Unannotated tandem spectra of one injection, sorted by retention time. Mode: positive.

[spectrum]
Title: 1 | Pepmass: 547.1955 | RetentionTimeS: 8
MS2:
[233.0782, 14]
[337.1045, 100]
[338.1081, 18]

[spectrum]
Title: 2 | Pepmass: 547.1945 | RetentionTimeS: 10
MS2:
[233.0777, 14]
[337.1043, 100]
[338.1075, 18]

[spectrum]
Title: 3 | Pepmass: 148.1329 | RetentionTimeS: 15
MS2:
[60.0831, 6]
[77.0390, 9]
[87.0455, 25]
[87.1016, 6]
[95.0500, 13]
[98.9730, 8]
[105.0087, 6]
[105.0355, 35]
[148.1328, 100]

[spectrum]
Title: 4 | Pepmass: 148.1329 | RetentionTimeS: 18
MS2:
[77.0391, 19]
[84.0443, 7]
[95.0495, 34]
[98.9750, 5]
[105.0350, 100]
[106.0385, 6]
[133.0346, 4]
[148.1328, 14]

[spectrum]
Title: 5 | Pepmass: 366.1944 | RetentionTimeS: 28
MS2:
[86.0967, 15]
[128.1065, 10]
[138.0544, 7]
[144.0646, 9]
[164.1065, 47]
[165.1100, 7]
[168.0642, 14]
[168.1013, 12]
[194.1174, 14]
[196.1322, 22]
[203.1378, 11]
[212.1272, 37]
[213.1292, 8]
[216.0860, 9]
[230.1377, 100]
[231.1416, 15]
[281.1490, 86]
[282.1521, 17]
[311.1584, 13]
[329.1701, 32]
[330.1722, 8]
[347.1817, 6]

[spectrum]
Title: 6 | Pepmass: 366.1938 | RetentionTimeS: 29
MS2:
[86.0966, 14]
[128.1066, 10]
[138.0549, 8]
[144.0649, 8]
[164.1062, 53]
[165.1097, 8]
[168.0647, 13]
[168.1012, 11]
[194.1165, 12]
[196.1328, 18]
[203.1376, 9]
[212.1269, 40]
[213.1277, 8]
[216.0873, 10]
[230.1381, 97]
[231.1410, 11]
[281.1490, 100]
[282.1521, 19]
[311.1607, 19]
[329.1701, 29]
[330.1724, 6]
[347.1812, 7]

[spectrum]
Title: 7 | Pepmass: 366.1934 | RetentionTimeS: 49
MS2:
[122.0594, 52]
[123.0613, 4]
[126.0547, 6]
[132.1008, 11]
[144.0800, 6]
[152.0704, 14]
[154.0857, 10]
[164.1060, 8]
[170.0806, 22]
[172.0950, 5]
[188.0909, 32]
[203.1376, 5]
[210.1116, 13]
[212.1258, 6]
[235.1440, 28]
[236.1457, 4]
[281.1479, 100]
[282.1517, 19]
[283.1632, 8]
[311.1593, 11]
[329.1698, 11]

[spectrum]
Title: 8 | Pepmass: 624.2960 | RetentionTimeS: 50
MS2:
[230.1371, 5]
[378.2001, 24]
[379.2037, 6]
[392.1895, 6]
[408.2126, 5]
[426.2224, 6]
[444.2333, 4]
[540.0029, 9]
[588.2740, 11]
[606.2861, 4]
[622.0267, 100]

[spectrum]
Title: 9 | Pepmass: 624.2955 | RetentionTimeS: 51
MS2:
[187.1066, 5]
[230.1377, 7]
[378.2000, 28]
[379.2045, 6]
[392.1900, 7]
[408.2108, 6]
[426.2220, 6]
[444.2322, 4]
[477.9876, 5]
[540.0042, 10]
[588.2755, 12]
[606.2852, 5]
[622.0264, 100]

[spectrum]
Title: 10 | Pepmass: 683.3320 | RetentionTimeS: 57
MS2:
[188.0687, 13]
[194.1161, 16]
[196.1332, 22]
[230.1348, 18]
[277.1902, 47]
[289.1899, 19]
[305.1840, 42]
[307.2001, 40]
[317.1821, 16]
[335.1954, 43]
[337.1025, 42]
[338.1049, 35]
[354.1627, 14]
[359.2271, 15]
[365.1342, 45]
[366.1378, 60]
[392.1894, 15]
[437.2367, 88]
[438.2387, 32]
[449.2359, 31]
[467.2483, 100]
[468.2478, 24]

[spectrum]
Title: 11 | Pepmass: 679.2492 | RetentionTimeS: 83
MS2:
[337.1023, 53]
[338.1045, 12]
[365.1338, 100]
[366.1379, 23]
[438.2234, 17]
[468.2305, 6]

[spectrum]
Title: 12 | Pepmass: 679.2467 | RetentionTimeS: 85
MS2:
[196.1310, 5]
[277.1889, 6]
[305.1810, 5]
[337.1024, 47]
[338.1064, 13]
[365.1337, 100]
[366.1346, 20]
[438.2203, 22]
[468.2262, 7]

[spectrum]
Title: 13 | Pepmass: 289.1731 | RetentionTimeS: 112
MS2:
[84.0803, 40]
[105.0326, 4]
[121.0656, 4]
[123.0432, 17]
[130.0854, 100]
[130.9986, 6]
[131.0882, 7]
[139.0372, 39]
[144.1034, 4]
[147.0415, 11]
[161.0594, 4]
[165.0507, 5]
[181.0468, 5]
[207.0639, 5]

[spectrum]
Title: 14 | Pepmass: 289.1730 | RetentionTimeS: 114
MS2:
[84.0808, 30]
[105.0326, 5]
[123.0417, 7]
[130.0850, 100]
[131.0887, 5]
[139.0381, 19]
[161.0566, 5]
[189.0555, 4]
[215.0241, 5]
[217.0359, 20]
[235.0474, 9]

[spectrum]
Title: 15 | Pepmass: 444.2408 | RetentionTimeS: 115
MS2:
[125.1059, 37]
[133.0598, 5]
[153.1006, 41]
[154.1029, 4]
[181.0953, 100]
[182.0976, 9]
[233.0755, 5]

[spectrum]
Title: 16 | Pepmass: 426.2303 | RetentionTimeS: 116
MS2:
[125.1058, 79]
[126.1095, 11]
[133.0594, 7]
[153.1003, 64]
[154.1030, 7]
[155.1166, 7]
[169.1323, 6]
[181.0950, 100]
[182.0984, 11]
[183.1088, 9]
[343.1628, 5]

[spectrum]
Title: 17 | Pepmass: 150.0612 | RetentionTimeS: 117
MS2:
[77.0382, 21]
[95.0484, 31]
[96.0517, 4]
[105.0342, 100]
[106.0370, 9]

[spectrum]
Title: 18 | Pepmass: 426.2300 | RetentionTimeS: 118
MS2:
[108.0798, 5]
[125.1057, 76]
[126.1096, 6]
[133.0599, 7]
[153.1001, 80]
[154.1040, 7]
[155.1163, 4]
[181.0950, 100]
[182.0968, 10]
[183.1109, 12]

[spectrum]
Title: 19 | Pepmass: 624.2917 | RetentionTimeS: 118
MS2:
[235.1414, 18]
[263.1362, 20]
[265.1517, 7]
[293.1473, 8]
[378.1986, 17]
[379.2031, 4]
[408.2090, 6]
[477.9832, 4]
[540.0006, 10]
[622.0225, 100]

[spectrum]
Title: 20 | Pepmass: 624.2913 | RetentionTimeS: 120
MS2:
[116.0693, 4]
[154.0844, 4]
[235.1412, 21]
[263.1362, 22]
[265.1510, 9]
[283.1625, 5]
[293.1457, 10]
[378.1990, 19]
[379.2025, 4]
[408.2082, 7]
[539.9989, 9]
[622.0228, 100]

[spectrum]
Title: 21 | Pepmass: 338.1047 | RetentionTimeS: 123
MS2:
[105.0314, 45]
[130.9993, 34]
[149.0095, 26]
[151.0062, 33]
[167.0212, 24]
[169.0160, 28]
[187.0248, 15]
[191.0188, 14]
[215.0215, 17]
[217.0363, 18]
[235.0847, 13]
[247.0430, 14]
[249.0320, 14]
[326.1112, 14]
[338.1042, 100]

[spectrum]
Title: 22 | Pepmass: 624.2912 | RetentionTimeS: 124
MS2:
[116.0691, 7]
[154.0847, 6]
[188.0898, 4]
[235.1405, 32]
[236.1449, 5]
[237.1565, 5]
[263.1358, 34]
[264.1401, 5]
[265.1510, 13]
[283.1612, 8]
[293.1467, 11]
[301.1721, 6]
[378.1986, 30]
[379.2019, 7]
[408.2086, 10]
[445.2137, 6]
[477.9819, 4]
[540.0005, 11]
[622.0221, 100]

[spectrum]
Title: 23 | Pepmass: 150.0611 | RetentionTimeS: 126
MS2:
[77.0389, 20]
[95.0485, 30]
[105.0343, 100]
[106.0364, 6]

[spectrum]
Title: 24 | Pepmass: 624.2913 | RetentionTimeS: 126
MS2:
[116.0691, 9]
[154.0842, 6]
[188.0891, 4]
[235.1413, 37]
[236.1441, 5]
[237.1566, 5]
[263.1363, 35]
[264.1396, 7]
[265.1511, 13]
[283.1615, 8]
[293.1460, 12]
[301.1728, 6]
[378.1992, 31]
[379.2013, 7]
[390.1987, 5]
[408.2087, 11]
[445.2136, 6]
[540.0021, 10]
[558.0096, 4]
[622.0234, 100]

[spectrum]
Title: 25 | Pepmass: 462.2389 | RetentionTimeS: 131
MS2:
[116.0690, 20]
[122.0584, 8]
[152.0694, 9]
[154.0837, 8]
[170.0780, 14]
[188.0895, 100]
[189.0929, 7]
[206.0998, 22]
[212.1254, 24]
[213.1282, 7]
[230.1348, 13]
[235.1411, 72]
[236.1429, 7]
[237.1548, 13]
[263.1364, 25]
[265.1504, 22]
[283.1619, 93]
[284.1642, 17]
[293.1460, 10]
[301.1716, 22]
[311.1569, 16]
[378.1964, 17]

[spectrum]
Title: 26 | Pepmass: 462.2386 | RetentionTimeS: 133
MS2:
[116.0682, 20]
[152.0691, 10]
[154.0836, 8]
[170.0784, 15]
[188.0892, 89]
[189.0918, 10]
[206.0993, 18]
[212.1255, 28]
[230.1363, 16]
[235.1409, 75]
[236.1440, 13]
[237.1584, 11]
[247.1408, 7]
[263.1358, 30]
[265.1503, 19]
[283.1617, 100]
[284.1641, 16]
[293.1443, 9]
[301.1713, 23]
[311.1548, 16]
[378.1979, 15]
[408.2076, 7]

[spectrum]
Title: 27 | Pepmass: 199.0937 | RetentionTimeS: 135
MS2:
[91.0543, 8]
[95.0482, 18]
[108.0193, 11]
[135.0787, 5]
[149.0585, 4]
[151.0382, 100]
[152.0397, 18]

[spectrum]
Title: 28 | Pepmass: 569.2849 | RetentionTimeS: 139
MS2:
[164.1048, 12]
[196.1304, 14]
[210.1091, 6]
[230.1351, 6]
[245.1822, 10]
[277.1882, 6]
[323.1925, 100]
[324.1953, 20]
[353.2025, 11]
[371.2134, 13]
[389.2244, 8]
[533.2641, 5]

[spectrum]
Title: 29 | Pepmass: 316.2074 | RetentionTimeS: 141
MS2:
[102.0900, 37]
[105.0321, 36]
[123.1154, 11]
[149.0575, 100]
[150.0609, 10]
[316.2085, 8]

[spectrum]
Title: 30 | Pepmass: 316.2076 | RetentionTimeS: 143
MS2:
[102.0902, 23]
[105.0323, 35]
[123.1147, 10]
[149.0576, 100]
[150.0606, 11]

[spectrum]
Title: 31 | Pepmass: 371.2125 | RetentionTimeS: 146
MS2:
[86.0966, 8]
[105.0329, 9]
[108.0430, 10]
[117.0679, 8]
[122.0589, 8]
[135.0762, 8]
[138.0517, 18]
[140.1055, 13]
[156.0737, 9]
[164.1044, 100]
[165.1043, 7]
[168.1003, 11]
[186.1082, 8]
[194.1157, 24]
[196.1304, 29]
[210.1075, 10]
[212.1244, 74]
[277.1856, 16]
[281.1833, 7]
[323.1938, 57]
[353.2087, 8]
[371.2138, 15]

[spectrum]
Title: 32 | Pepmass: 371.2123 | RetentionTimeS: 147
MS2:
[108.0437, 17]
[126.0519, 10]
[135.0788, 15]
[138.0526, 18]
[140.1048, 9]
[149.0560, 17]
[156.0630, 9]
[164.1044, 100]
[168.0992, 14]
[186.1095, 12]
[194.1142, 19]
[196.1302, 24]
[210.1093, 11]
[212.1247, 67]
[235.1397, 8]
[277.1483, 10]
[277.1879, 16]
[281.1851, 16]
[323.1924, 47]
[324.1970, 9]
[353.1974, 8]
[371.2101, 26]

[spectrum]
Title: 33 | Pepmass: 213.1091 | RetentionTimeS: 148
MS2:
[79.0529, 7]
[91.0543, 15]
[95.0498, 11]
[103.0519, 14]
[105.0328, 79]
[105.0684, 8]
[106.0373, 12]
[107.0467, 37]
[115.0539, 9]
[120.0557, 9]
[122.0336, 7]
[123.0418, 15]
[124.0507, 8]
[135.0790, 19]
[147.0434, 10]
[149.0561, 38]
[150.0604, 7]
[152.0438, 12]
[163.0721, 9]
[165.0539, 8]
[167.0674, 100]
[180.0751, 10]

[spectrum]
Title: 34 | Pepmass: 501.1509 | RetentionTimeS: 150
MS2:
[115.0352, 1]
[133.0538, 1]
[153.0530, 4]
[154.0588, 1]
[158.9933, 1]
[170.0574, 2]
[177.0054, 1]
[185.0782, 21]
[186.0807, 3]
[199.1399, 1]
[219.0122, 2]
[223.0504, 1]
[232.0565, 1]
[237.0196, 2]
[259.0618, 1]
[268.0670, 3]
[301.0546, 1]
[313.0571, 2]
[317.0793, 3]
[318.0825, 1]
[403.0878, 3]
[501.1511, 100]

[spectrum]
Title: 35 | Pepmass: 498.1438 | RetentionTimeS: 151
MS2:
[133.0465, 4]
[153.0524, 21]
[154.0590, 8]
[167.0678, 5]
[170.0548, 6]
[185.0780, 100]
[186.0813, 8]
[194.0544, 5]
[197.0775, 5]
[209.0774, 9]
[227.0875, 9]
[251.1209, 4]
[268.0657, 4]
[403.0843, 5]

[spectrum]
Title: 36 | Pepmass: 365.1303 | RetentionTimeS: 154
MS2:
[137.1032, 7]
[138.0582, 6]
[149.0573, 8]
[150.0611, 5]
[162.0883, 6]
[167.1181, 6]
[184.1266, 6]
[197.0083, 6]
[208.0933, 6]
[215.0257, 6]
[219.0580, 8]
[243.0977, 10]
[347.1627, 16]
[349.1737, 6]
[363.1546, 19]
[365.1326, 100]

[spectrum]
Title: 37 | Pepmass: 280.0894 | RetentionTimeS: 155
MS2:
[92.0483, 35]
[95.0590, 5]
[108.0429, 61]
[109.0460, 5]
[110.0581, 6]
[122.0697, 8]
[124.0850, 100]
[125.0877, 10]
[156.0089, 48]
[157.0116, 5]
[186.0301, 13]
[204.0403, 64]
[205.0423, 6]
[213.1103, 18]

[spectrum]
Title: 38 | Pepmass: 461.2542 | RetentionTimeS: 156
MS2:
[86.0952, 70]
[116.0678, 32]
[131.1152, 15]
[132.0991, 15]
[143.0803, 20]
[144.0645, 13]
[171.0742, 43]
[185.0882, 16]
[189.0834, 60]
[203.0988, 90]
[204.1016, 12]
[217.0793, 54]
[229.1152, 42]
[229.1528, 16]
[231.0943, 100]
[233.1452, 18]
[251.1227, 29]
[257.1444, 30]
[313.1371, 18]
[330.1614, 49]
[348.1691, 24]
[461.2504, 22]

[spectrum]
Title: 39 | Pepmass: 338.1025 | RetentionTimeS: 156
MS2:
[84.0791, 32]
[110.0655, 57]
[120.0803, 44]
[121.0644, 35]
[126.0556, 34]
[128.1053, 100]
[149.0114, 100]
[150.0910, 47]
[153.0628, 35]
[154.9990, 31]
[156.0685, 37]
[164.1032, 34]
[165.0533, 34]
[169.0134, 33]
[175.1171, 51]
[180.0734, 37]
[191.0206, 53]
[225.1340, 38]
[276.1177, 33]
[323.1561, 51]
[338.1062, 100]

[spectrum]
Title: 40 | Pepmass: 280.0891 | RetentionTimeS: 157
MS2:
[92.0483, 37]
[93.0533, 4]
[95.0594, 5]
[108.0427, 60]
[109.0459, 5]
[110.0584, 6]
[122.0694, 8]
[124.0848, 100]
[125.0876, 8]
[156.0089, 48]
[157.0116, 4]
[186.0301, 14]
[204.0404, 60]
[205.0427, 6]
[213.1099, 19]

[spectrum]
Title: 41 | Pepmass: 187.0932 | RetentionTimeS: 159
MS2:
[67.0543, 19]
[77.0372, 8]
[79.0536, 41]
[81.0688, 38]
[85.0279, 5]
[93.0689, 11]
[95.0482, 18]
[95.0838, 100]
[96.0881, 7]
[97.0634, 5]
[103.0516, 7]
[105.0422, 14]
[105.0672, 36]
[107.0547, 4]
[123.0780, 63]
[124.0815, 8]

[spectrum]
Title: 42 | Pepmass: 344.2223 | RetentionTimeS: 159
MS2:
[84.0799, 4]
[86.0936, 4]
[89.0585, 18]
[95.0475, 4]
[105.0317, 100]
[106.0343, 7]
[128.1040, 5]
[133.0827, 15]
[163.0724, 94]
[164.0747, 11]
[166.1202, 6]
[170.1147, 8]
[181.0457, 8]
[184.1308, 5]
[186.1462, 20]
[188.1263, 10]
[327.1901, 4]

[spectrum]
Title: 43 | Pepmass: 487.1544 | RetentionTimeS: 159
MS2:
[144.1008, 4]
[209.0746, 47]
[243.0762, 4]
[301.0679, 100]
[302.0700, 17]
[303.0645, 5]

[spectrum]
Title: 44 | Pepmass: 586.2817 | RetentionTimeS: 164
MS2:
[116.0674, 6]
[151.0848, 11]
[197.0896, 14]
[213.1192, 100]
[214.1227, 12]
[215.0805, 14]
[233.0908, 11]
[243.0748, 40]
[244.0777, 4]
[261.0855, 27]
[262.0878, 6]
[269.1294, 4]
[283.1089, 7]
[325.1573, 8]
[346.1732, 38]
[347.1730, 6]
[356.1587, 4]
[374.1687, 18]

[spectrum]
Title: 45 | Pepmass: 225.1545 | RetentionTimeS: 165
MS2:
[95.0588, 8]
[96.0664, 28]
[105.0323, 5]
[109.0742, 15]
[179.1514, 29]
[207.1455, 100]
[208.1482, 10]
[225.1560, 24]

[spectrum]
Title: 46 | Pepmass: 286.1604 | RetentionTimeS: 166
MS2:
[70.0650, 4]
[126.0528, 13]
[128.0682, 11]
[142.0834, 9]
[144.0635, 48]
[154.0477, 9]
[172.0572, 100]
[173.0593, 8]
[240.1544, 8]
[284.1484, 9]

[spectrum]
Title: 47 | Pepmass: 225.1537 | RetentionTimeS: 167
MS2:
[95.0599, 10]
[96.0672, 25]
[97.0648, 8]
[105.0316, 15]
[109.0735, 19]
[110.0791, 4]
[117.0687, 5]
[119.0865, 6]
[123.0881, 6]
[149.0565, 6]
[149.0937, 6]
[154.0644, 7]
[165.1367, 6]
[179.1510, 34]
[180.1492, 4]
[181.0723, 12]
[197.0096, 5]
[199.0849, 9]
[207.1458, 100]
[208.1404, 4]
[215.0193, 11]
[225.1565, 32]

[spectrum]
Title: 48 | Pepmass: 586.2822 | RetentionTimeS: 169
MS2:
[116.0684, 8]
[151.0834, 15]
[197.0885, 13]
[213.1195, 100]
[214.1224, 14]
[215.0811, 13]
[233.0909, 11]
[243.0750, 32]
[261.0854, 31]
[262.0862, 4]
[283.1489, 7]
[346.1743, 35]
[347.1781, 8]
[356.1588, 4]
[374.1681, 20]

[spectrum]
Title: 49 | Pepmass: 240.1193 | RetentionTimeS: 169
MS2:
[73.0657, 5]
[95.0498, 7]
[99.0422, 6]
[105.0327, 14]
[107.0841, 6]
[111.0297, 6]
[123.0797, 5]
[125.0684, 7]
[126.0526, 100]
[135.0777, 5]
[149.0925, 12]
[153.0863, 4]
[177.1348, 6]
[193.1360, 4]
[205.1294, 4]
[207.1356, 5]
[240.1192, 26]

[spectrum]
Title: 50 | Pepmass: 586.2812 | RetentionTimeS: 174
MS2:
[116.0677, 5]
[151.0842, 12]
[181.0457, 5]
[197.0886, 9]
[213.1195, 100]
[214.1222, 8]
[215.0812, 12]
[233.0900, 9]
[243.0753, 36]
[244.0786, 5]
[261.0849, 21]
[283.1462, 6]
[323.1405, 7]
[328.1667, 4]
[341.1447, 7]
[346.1735, 33]
[347.1748, 7]
[356.1545, 4]
[374.1688, 14]

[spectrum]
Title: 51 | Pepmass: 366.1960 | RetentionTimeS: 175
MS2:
[86.0955, 48]
[120.0788, 64]
[121.0815, 4]
[125.1048, 5]
[149.0564, 6]
[166.0831, 100]
[167.0835, 11]
[172.0703, 5]
[173.1260, 25]
[201.1173, 8]
[207.1088, 33]
[235.1014, 5]
[253.1138, 44]
[254.1168, 6]

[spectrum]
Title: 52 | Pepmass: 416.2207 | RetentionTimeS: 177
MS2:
[81.0691, 5]
[84.0810, 5]
[99.0416, 5]
[102.0894, 9]
[115.0370, 12]
[123.1140, 30]
[144.0761, 7]
[145.0462, 10]
[159.0621, 34]
[160.0706, 4]
[176.0879, 5]
[202.1038, 38]
[203.1084, 4]
[216.1191, 100]
[217.1225, 13]
[416.2220, 24]

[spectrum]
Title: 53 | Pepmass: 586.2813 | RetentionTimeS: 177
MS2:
[116.0689, 8]
[151.0844, 15]
[181.0458, 6]
[197.0896, 10]
[213.1199, 100]
[214.1230, 12]
[215.0802, 13]
[233.0909, 8]
[243.0745, 39]
[244.0792, 6]
[261.0856, 21]
[310.1699, 4]
[346.1737, 30]
[347.1761, 4]
[356.1600, 4]
[374.1682, 12]

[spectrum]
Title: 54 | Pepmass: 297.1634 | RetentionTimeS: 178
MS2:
[102.0892, 18]
[105.0318, 8]
[123.1143, 13]
[137.0607, 10]
[149.0542, 13]
[150.0900, 10]
[177.1380, 9]
[191.1509, 100]
[207.1452, 9]
[213.0391, 8]
[215.0181, 14]
[216.1176, 16]
[219.1455, 42]
[231.0492, 17]
[233.1613, 14]
[237.1552, 81]
[238.1575, 11]
[249.0579, 11]
[261.1541, 51]
[279.1644, 97]
[280.1696, 20]
[295.1470, 14]

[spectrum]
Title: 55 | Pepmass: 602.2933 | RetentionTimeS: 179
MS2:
[70.0649, 4]
[102.0896, 5]
[116.0683, 7]
[213.1185, 11]
[216.1202, 4]
[217.1144, 100]
[218.1176, 11]
[227.0970, 7]
[229.0778, 6]
[245.1084, 40]
[249.0600, 6]
[255.0940, 5]
[273.1027, 67]
[274.1055, 9]
[279.1650, 4]
[330.1966, 5]
[357.1750, 18]
[358.1809, 5]
[386.1843, 8]
[405.1964, 6]
[599.3825, 7]
[600.3795, 4]

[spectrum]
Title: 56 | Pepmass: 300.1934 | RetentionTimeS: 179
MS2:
[81.0687, 20]
[84.0801, 20]
[95.0838, 9]
[99.0424, 28]
[102.0894, 93]
[105.0323, 7]
[115.0377, 14]
[123.1151, 46]
[128.1049, 10]
[145.0470, 47]
[159.0626, 23]
[193.1350, 14]
[202.1035, 100]
[203.1041, 11]
[207.1444, 10]
[213.0397, 12]
[216.1172, 27]
[231.0501, 51]
[238.1734, 8]
[249.0601, 37]
[256.1855, 11]
[298.1749, 8]

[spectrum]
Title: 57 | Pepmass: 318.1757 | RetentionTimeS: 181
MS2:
[86.0958, 33]
[105.0316, 42]
[106.0352, 20]
[121.0628, 8]
[128.1051, 6]
[132.0784, 8]
[144.0779, 8]
[146.0570, 36]
[149.0574, 83]
[150.0599, 59]
[151.0656, 5]
[158.1498, 8]
[159.0869, 10]
[160.0948, 6]
[170.0552, 6]
[188.0674, 100]
[189.0703, 11]
[205.0909, 10]
[213.0405, 5]
[231.0475, 9]
[247.0217, 5]
[249.0606, 5]

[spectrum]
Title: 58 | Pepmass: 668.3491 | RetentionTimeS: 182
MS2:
[164.1037, 8]
[196.1295, 24]
[199.1767, 8]
[227.1704, 9]
[230.1334, 12]
[277.1854, 50]
[278.1889, 10]
[279.2008, 10]
[289.1855, 7]
[305.1804, 32]
[307.1960, 22]
[309.1757, 7]
[317.1794, 12]
[325.2059, 9]
[335.1900, 17]
[392.1847, 7]
[422.2576, 100]
[423.2604, 26]
[434.2579, 25]
[452.2677, 46]
[453.2702, 13]
[488.2902, 8]

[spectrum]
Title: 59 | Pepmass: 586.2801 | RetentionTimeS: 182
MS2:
[116.0678, 6]
[151.0837, 14]
[181.0455, 10]
[197.0875, 8]
[213.1188, 100]
[214.1223, 11]
[215.0806, 12]
[233.0916, 10]
[243.0751, 42]
[244.0766, 5]
[261.0860, 18]
[271.1237, 5]
[328.1645, 5]
[337.1007, 4]
[338.1662, 4]
[342.1577, 5]
[346.1726, 23]
[356.1584, 5]
[357.1720, 7]
[374.1675, 9]

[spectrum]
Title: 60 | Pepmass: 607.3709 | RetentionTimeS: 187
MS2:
[169.1301, 17]
[197.1247, 41]
[198.1268, 5]
[213.1189, 58]
[214.1209, 7]
[249.1073, 9]
[296.1916, 48]
[297.1939, 8]
[367.2641, 7]
[395.2581, 18]
[396.2606, 4]
[605.2090, 100]

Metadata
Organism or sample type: Homo sapiens
Instrument: maXis
Preparation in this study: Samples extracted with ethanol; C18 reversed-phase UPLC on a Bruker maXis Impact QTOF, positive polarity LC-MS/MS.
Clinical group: healthy late preterm infant
Method: C18 RP-UPLC maXis Impact positive mode
Material: feces
